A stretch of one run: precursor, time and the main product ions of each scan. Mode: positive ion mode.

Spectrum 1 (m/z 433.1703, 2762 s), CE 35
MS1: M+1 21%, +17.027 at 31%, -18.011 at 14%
139.048 2
271.095 40
272.157 100
398.312 2
416.276 5

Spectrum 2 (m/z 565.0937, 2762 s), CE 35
271.066 100
403.160 3
433.006 40

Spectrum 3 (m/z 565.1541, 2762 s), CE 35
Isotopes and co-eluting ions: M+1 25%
271.055 100
403.192 3
433.062 41

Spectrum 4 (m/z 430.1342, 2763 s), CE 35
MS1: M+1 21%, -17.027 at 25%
229.565 51
370.374 79
371.554 98
384.287 100

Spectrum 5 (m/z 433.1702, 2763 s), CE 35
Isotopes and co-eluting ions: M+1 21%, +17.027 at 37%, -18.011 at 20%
138.965 3
271.106 56
272.146 100
398.956 5
416.324 6
417.123 2

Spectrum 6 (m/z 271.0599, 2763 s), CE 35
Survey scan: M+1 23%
108.995 2
119.019 11
120.927 8
144.904 29
152.917 100
154.018 4
162.980 3
185.152 4
186.848 8
203.142 20
225.032 31
229.055 39
243.149 6
243.970 2
253.063 7

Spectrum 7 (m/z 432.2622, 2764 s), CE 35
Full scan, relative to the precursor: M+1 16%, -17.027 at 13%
184.006 5
275.194 19
279.299 9
370.282 7
396.673 90
397.343 100
414.137 31
415.190 14
417.421 15
430.417 18

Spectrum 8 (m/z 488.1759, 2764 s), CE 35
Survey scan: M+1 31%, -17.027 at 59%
160.898 3
214.110 6
220.989 3
288.741 25
306.895 60
335.204 8
336.342 5
359.182 3
367.293 4
402.161 6
416.166 4
421.931 3
426.303 4
434.335 5
438.478 3
442.175 3
444.035 3
452.794 6
456.250 3
469.924 30
470.537 100
479.027 4

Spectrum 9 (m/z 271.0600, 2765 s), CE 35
118.946 11
121.085 6
145.022 22
152.919 100
154.034 4
163.061 8
184.904 2
187.133 3
203.121 24
215.170 4
225.150 40
226.096 3
229.081 35
230.050 2
243.042 10
253.121 5

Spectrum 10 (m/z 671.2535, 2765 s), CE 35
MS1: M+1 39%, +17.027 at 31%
211.182 39
277.130 19
309.112 27
361.225 21
412.161 21
460.389 47
485.350 21
490.349 24
491.039 22
495.334 71
506.893 23
508.452 37
517.551 27
542.165 43
561.034 55
627.233 60
635.603 31
639.221 36
652.394 89
653.235 100
655.151 24
661.775 23

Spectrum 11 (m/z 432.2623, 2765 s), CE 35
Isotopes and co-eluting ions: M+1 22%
308.128 26
359.226 18
397.142 100
397.816 12
414.321 13

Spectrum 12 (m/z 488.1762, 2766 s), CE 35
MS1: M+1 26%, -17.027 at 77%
144.151 4
147.183 4
162.976 14
288.201 11
288.970 10
306.881 26
335.285 3
350.210 3
353.239 4
356.111 16
363.877 4
391.932 8
399.167 8
400.012 3
401.994 8
442.034 7
443.120 4
444.107 5
446.311 6
452.778 13
470.146 100
471.049 35

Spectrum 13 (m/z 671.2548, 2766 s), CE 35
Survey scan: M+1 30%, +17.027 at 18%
278.790 33
310.910 27
327.322 19
362.385 27
400.418 21
443.363 21
481.266 47
489.272 34
495.366 36
507.150 32
508.713 24
509.393 44
535.469 55
538.164 22
573.562 33
575.428 21
607.990 34
626.397 65
627.433 28
645.635 37
652.549 98
653.259 100

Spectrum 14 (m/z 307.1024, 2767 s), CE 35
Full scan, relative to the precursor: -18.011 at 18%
134.907 13
137.024 13
152.934 7
154.156 15
167.081 10
187.039 49
191.915 17
204.954 61
207.105 24
229.081 25
243.200 9
246.933 17
248.192 7
249.976 10
263.180 46
264.225 10
271.201 18
276.274 13
279.059 24
289.056 100
289.933 45
292.105 45

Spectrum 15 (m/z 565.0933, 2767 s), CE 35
271.027 100
403.240 3
433.036 40

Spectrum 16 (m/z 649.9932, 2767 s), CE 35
294.066 7
344.422 8
375.057 11
385.327 10
434.440 12
487.343 13
525.587 8
543.200 8
560.458 9
561.535 10
575.833 14
577.182 15
587.295 23
588.375 8
601.286 7
603.172 11
605.328 14
614.403 14
617.010 18
619.002 17
631.197 100
632.475 69

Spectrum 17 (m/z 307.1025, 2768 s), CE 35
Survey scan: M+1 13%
159.039 10
161.055 15
163.000 8
164.151 10
182.053 12
187.061 8
189.023 10
190.164 21
192.858 8
205.087 30
215.249 15
221.052 9
228.776 8
245.186 8
249.005 7
263.103 32
271.055 14
274.258 15
277.235 15
278.235 7
280.078 7
289.150 100

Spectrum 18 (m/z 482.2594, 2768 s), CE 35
153.076 14
234.176 9
299.138 11
360.139 19
404.170 8
405.465 13
417.939 11
423.820 10
428.086 34
446.212 85
451.268 8
455.231 13
464.295 100
465.219 27

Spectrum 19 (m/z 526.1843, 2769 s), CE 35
331.196 30
344.392 38
364.328 28
448.354 12
451.671 19
467.221 67
468.330 100
495.370 30

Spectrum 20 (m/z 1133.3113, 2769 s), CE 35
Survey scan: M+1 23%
537.927 31
595.259 45
809.688 25
821.746 31
867.587 45
1089.647 100

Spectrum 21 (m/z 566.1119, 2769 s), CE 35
271.137 100
272.171 4
403.152 5
433.039 52
434.022 4

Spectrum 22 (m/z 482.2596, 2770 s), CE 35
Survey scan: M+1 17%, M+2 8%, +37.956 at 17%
175.224 5
234.224 15
253.303 4
307.297 11
315.247 5
324.239 12
342.332 5
352.080 15
408.238 15
411.313 9
422.175 8
423.309 17
424.405 36
428.262 8
435.906 8
439.175 5
464.055 100

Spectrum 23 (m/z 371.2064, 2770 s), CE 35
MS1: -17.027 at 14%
177.099 28
184.979 12
205.007 13
209.031 79
255.153 12
297.105 17
301.154 26
325.273 51
328.208 29
339.412 87
344.146 23
353.170 100
356.345 48

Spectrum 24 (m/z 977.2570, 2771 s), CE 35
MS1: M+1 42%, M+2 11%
847.494 100

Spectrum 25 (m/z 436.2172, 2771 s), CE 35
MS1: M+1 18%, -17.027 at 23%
270.985 24
272.099 78
273.152 76
274.092 100
289.053 3
301.195 13
307.066 3
313.251 4
345.159 6
368.220 2
373.303 3
379.264 12
393.108 3
394.445 5
404.167 4
418.289 10
419.462 3

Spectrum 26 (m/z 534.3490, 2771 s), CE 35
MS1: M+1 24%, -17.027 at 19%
177.074 5
221.012 4
265.074 3
309.052 6
327.298 3
353.073 5
367.114 10
371.289 9
411.061 21
429.116 3
473.186 3
480.806 3
499.051 3
517.144 100

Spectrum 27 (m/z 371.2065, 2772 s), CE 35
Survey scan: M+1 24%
167.148 9
209.183 19
247.026 12
251.299 25
263.274 7
315.145 7
316.281 6
325.964 7
335.982 10
339.152 100
341.222 17
347.384 29
353.227 74
354.033 17
355.095 33
356.297 16
357.186 23

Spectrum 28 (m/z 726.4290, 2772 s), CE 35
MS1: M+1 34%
235.086 10
278.970 12
301.114 11
302.110 15
322.972 10
367.081 11
411.089 5
454.893 2
498.937 2
550.231 3
631.058 11
640.208 3
673.057 100
708.230 3

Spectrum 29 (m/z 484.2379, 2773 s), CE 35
154.927 5
162.911 24
173.074 26
200.075 3
238.872 3
284.822 4
302.759 8
320.698 79
333.929 9
334.801 3
338.721 100
339.365 4
350.065 15
356.223 8
365.994 5
376.047 3
421.334 3
426.322 4
440.465 3
448.159 7
466.245 25
467.052 4

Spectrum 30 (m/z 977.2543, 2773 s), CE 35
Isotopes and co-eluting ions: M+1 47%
730.167 99
770.437 99
829.634 42
890.621 100
924.727 55
960.690 65

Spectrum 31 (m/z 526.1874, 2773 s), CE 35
214.097 18
232.988 4
257.134 9
289.033 13
290.211 6
297.077 6
319.877 5
344.304 4
378.969 6
404.321 8
405.443 10
452.050 8
463.119 7
464.658 12
467.358 41
468.282 100
480.471 8
482.380 17
494.335 19
498.182 8
507.224 19
508.047 37

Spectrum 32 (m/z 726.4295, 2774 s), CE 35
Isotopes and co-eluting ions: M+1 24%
235.040 10
278.920 12
301.090 15
302.131 14
323.021 11
367.097 13
411.059 7
455.005 3
499.035 3
550.201 2
631.028 15
640.222 2
672.473 11
673.133 100
708.258 2

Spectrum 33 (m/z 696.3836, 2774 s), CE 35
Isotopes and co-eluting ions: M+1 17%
203.040 5
234.965 16
247.017 3
249.037 9
278.894 12
292.919 10
321.224 3
322.716 8
335.007 3
337.085 7
367.042 8
380.874 6
466.904 3
469.067 3
511.066 3
554.848 4
600.996 6
615.115 6
642.333 13
642.995 100
678.218 19
679.290 6

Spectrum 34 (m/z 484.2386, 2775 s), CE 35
144.974 6
173.203 24
273.076 7
319.151 5
320.893 56
322.287 9
323.117 5
328.921 4
331.322 5
332.068 4
338.857 100
340.129 4
350.116 13
354.057 4
376.112 5
381.258 4
422.401 4
424.030 4
439.171 5
439.985 8
466.133 47
475.188 15

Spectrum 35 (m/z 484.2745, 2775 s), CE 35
162.969 13
239.251 8
259.011 9
306.273 8
321.226 50
329.056 25
334.324 9
338.813 85
347.896 12
349.764 21
354.314 10
356.065 15
396.031 13
405.478 9
408.330 25
410.284 23
412.252 12
424.306 11
438.297 12
456.102 13
466.110 100
475.323 12

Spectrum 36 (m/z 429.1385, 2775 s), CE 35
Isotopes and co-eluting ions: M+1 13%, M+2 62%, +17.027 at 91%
177.083 10
181.008 43
183.016 15
195.895 19
199.086 8
214.173 9
228.844 12
249.072 18
253.190 8
267.229 61
278.937 16
315.302 12
327.064 17
340.393 19
373.259 14
385.448 9
386.383 8
393.248 23
411.184 100
412.401 33
414.407 15
415.113 32

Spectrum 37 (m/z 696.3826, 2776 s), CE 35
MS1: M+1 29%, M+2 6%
203.125 5
205.025 3
234.974 11
247.065 4
248.984 10
279.078 11
293.015 5
321.089 4
323.044 8
335.057 4
336.992 7
367.072 6
379.026 3
381.062 6
511.089 3
554.872 4
598.929 3
601.100 6
615.146 8
642.327 10
642.993 100
678.298 12

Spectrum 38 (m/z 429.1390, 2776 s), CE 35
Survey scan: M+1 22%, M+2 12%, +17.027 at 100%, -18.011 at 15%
177.073 12
183.124 18
217.118 35
228.856 16
246.928 76
249.302 25
266.961 59
312.369 24
327.949 13
339.248 100
340.958 8
373.037 15
382.147 24
387.404 55
400.155 24
401.287 16
402.096 30
410.124 44
411.017 12
412.262 24
414.964 39

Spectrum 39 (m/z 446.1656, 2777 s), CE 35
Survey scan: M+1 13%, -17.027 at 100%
175.103 9
188.828 11
200.076 10
205.045 53
209.954 9
223.077 23
231.071 16
247.031 27
289.231 39
297.290 17
318.197 11
361.097 11
372.041 26
391.231 16
392.847 90
410.741 70
418.241 18
419.194 26
420.413 12
428.305 96
429.064 100
432.359 9

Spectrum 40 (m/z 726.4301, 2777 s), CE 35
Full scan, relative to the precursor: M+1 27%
234.908 13
235.988 3
278.952 11
280.079 3
301.180 8
302.159 7
303.209 5
322.915 13
324.005 2
366.962 14
368.117 3
411.074 7
455.002 4
498.963 2
550.690 2
631.013 14
632.062 7
641.083 4
672.566 16
673.203 100
674.091 52
709.110 2

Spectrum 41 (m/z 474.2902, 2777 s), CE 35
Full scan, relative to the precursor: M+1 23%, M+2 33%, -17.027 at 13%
147.059 8
175.009 6
219.006 6
231.088 7
234.877 6
249.031 4
262.879 6
274.962 4
293.032 14
307.041 6
311.216 5
319.024 4
323.078 4
337.063 34
351.016 5
363.369 3
381.216 8
395.142 9
438.482 16
439.134 100
456.312 18
457.172 58

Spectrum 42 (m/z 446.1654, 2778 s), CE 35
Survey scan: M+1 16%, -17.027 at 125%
173.093 15
181.028 20
189.078 2
191.228 4
205.072 83
223.114 31
246.995 36
248.109 6
249.113 3
271.233 2
289.164 18
307.027 3
350.367 3
374.929 4
393.160 73
410.072 2
411.004 39
428.309 40
429.041 100

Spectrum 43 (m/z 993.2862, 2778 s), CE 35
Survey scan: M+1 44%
493.029 39
635.181 50
704.048 73
759.050 47
817.007 36
817.766 38
829.154 34
831.222 31
861.025 20
876.093 40
949.298 100
960.820 51
975.299 34
976.500 35

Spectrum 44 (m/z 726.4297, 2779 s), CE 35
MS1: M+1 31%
234.922 13
235.994 3
278.869 13
279.899 3
301.110 13
302.059 9
303.123 7
322.905 14
324.198 2
366.954 13
368.034 3
411.001 8
412.032 3
455.131 2
498.877 3
630.486 4
631.141 10
632.122 7
641.198 4
672.540 14
673.177 100
674.148 62

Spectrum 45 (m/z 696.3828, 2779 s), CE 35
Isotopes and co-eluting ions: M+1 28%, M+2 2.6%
203.025 3
234.979 10
249.016 6
278.836 9
292.883 6
317.074 6
323.150 5
334.977 4
337.109 5
367.056 4
380.961 6
403.249 5
424.943 3
510.992 3
554.865 4
565.162 5
601.042 5
615.190 5
642.981 100
644.036 14
678.311 7
679.216 2

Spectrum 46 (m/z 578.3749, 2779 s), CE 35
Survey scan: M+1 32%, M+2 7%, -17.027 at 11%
221.019 2
309.233 3
353.219 3
385.474 2
397.114 2
561.212 100

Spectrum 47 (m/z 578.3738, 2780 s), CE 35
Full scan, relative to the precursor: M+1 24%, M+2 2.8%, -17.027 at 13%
176.914 3
265.045 3
309.078 3
353.054 4
366.864 2
397.193 2
473.207 3
517.217 3
561.180 100

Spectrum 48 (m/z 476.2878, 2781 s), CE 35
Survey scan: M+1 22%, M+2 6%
146.993 5
191.032 3
222.983 2
235.069 7
279.099 5
323.084 4
399.189 2
440.418 12
441.039 100

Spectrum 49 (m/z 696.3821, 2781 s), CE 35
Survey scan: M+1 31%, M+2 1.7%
234.977 12
248.926 8
278.909 11
293.058 7
317.127 5
322.915 7
334.982 5
337.015 6
367.212 4
378.924 5
380.980 6
403.133 5
510.921 4
555.066 4
565.034 5
598.864 4
601.028 7
614.894 6
642.433 27
643.097 100
644.027 19
678.276 9

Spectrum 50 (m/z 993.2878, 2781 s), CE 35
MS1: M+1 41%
418.701 13
453.511 13
585.317 21
613.653 41
690.155 20
699.393 21
766.247 30
767.817 19
773.093 53
817.244 31
831.369 19
914.380 18
935.682 31
939.119 34
949.334 11
975.444 100

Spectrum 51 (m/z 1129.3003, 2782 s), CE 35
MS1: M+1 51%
354.140 100
953.362 56

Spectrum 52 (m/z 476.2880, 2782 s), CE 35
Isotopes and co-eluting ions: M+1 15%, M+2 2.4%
147.021 3
190.974 3
234.974 7
279.009 4
323.019 5
398.931 2
440.950 100

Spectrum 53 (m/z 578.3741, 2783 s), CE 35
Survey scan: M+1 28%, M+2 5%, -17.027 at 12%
176.937 2
220.978 2
265.039 3
309.122 3
353.060 3
473.141 3
517.190 3
561.188 100
562.300 46

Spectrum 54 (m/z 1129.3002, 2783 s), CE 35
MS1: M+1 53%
1008.099 100

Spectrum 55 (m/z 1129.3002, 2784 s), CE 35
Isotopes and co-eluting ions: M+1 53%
377.436 45
512.436 18
685.358 12
792.352 35
954.715 44
968.539 24
973.617 100
1000.477 20
1028.305 32
1086.397 21
1098.269 20
1112.750 33

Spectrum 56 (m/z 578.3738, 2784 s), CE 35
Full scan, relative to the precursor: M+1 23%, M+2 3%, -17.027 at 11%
177.093 2
265.072 2
309.114 3
353.035 3
473.211 2
517.162 2
561.222 100
562.184 33

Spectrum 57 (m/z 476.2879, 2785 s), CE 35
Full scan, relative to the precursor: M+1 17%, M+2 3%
234.896 3
236.034 4
280.163 2
324.090 2
441.245 10
442.023 100

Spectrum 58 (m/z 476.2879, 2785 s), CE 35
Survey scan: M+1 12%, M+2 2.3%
146.822 3
191.104 2
191.988 2
235.094 3
236.076 4
278.973 2
280.009 3
323.995 4
441.413 17
442.061 100

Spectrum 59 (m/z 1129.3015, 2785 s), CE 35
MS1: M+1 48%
447.374 28
535.966 48
619.500 45
750.567 38
784.583 32
786.216 22
933.965 37
954.481 100
966.237 44
1020.142 34
1075.944 63
1112.416 79

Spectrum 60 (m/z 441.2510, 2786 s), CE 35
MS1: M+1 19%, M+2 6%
135.079 4
147.013 92
189.069 17
191.028 53
204.145 5
222.957 7
235.009 61
266.925 5
277.198 4
278.961 29
287.115 4
289.166 8
293.160 6
311.275 5
319.043 7
323.070 10
355.213 9
379.311 6
397.312 100
409.298 8
413.491 5
423.319 28

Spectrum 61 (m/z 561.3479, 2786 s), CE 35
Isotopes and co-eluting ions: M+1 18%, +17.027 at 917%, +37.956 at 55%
175.030 28
177.090 66
191.233 22
221.117 48
265.121 80
267.189 12
277.226 13
278.860 48
309.185 100
322.771 15
353.124 57
355.357 19
366.830 13
397.019 36
420.313 16
429.248 24
473.237 77
482.377 17
485.049 13
517.255 98
529.136 14
542.838 60

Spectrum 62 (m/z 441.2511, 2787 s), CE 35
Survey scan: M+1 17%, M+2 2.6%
135.001 7
145.054 9
147.020 95
178.789 10
189.021 17
191.019 65
219.145 4
223.043 15
233.138 11
234.946 80
267.153 5
277.120 12
278.903 30
289.152 8
323.117 12
355.166 7
365.154 8
367.659 7
397.204 100
399.111 7
414.331 5
423.329 33

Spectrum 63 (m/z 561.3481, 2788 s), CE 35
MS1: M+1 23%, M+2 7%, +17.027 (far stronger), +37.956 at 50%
175.043 21
177.099 79
190.975 23
221.092 52
223.110 23
235.074 22
265.121 69
279.048 14
297.128 14
309.044 57
322.881 37
341.122 31
353.181 59
366.923 16
385.226 20
397.047 34
411.050 14
429.240 29
441.234 18
473.219 59
517.233 100
543.033 48

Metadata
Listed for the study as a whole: Petroselinum crispum, blank sample
MS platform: LTQ-FT (Thermo Fisher Scientific)
This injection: cultivar: Paramount; organism: Petroselinum crispum; treatment: greenhouse grown; tissue: shoot
Title: LC-MS analysis of parsley
Repository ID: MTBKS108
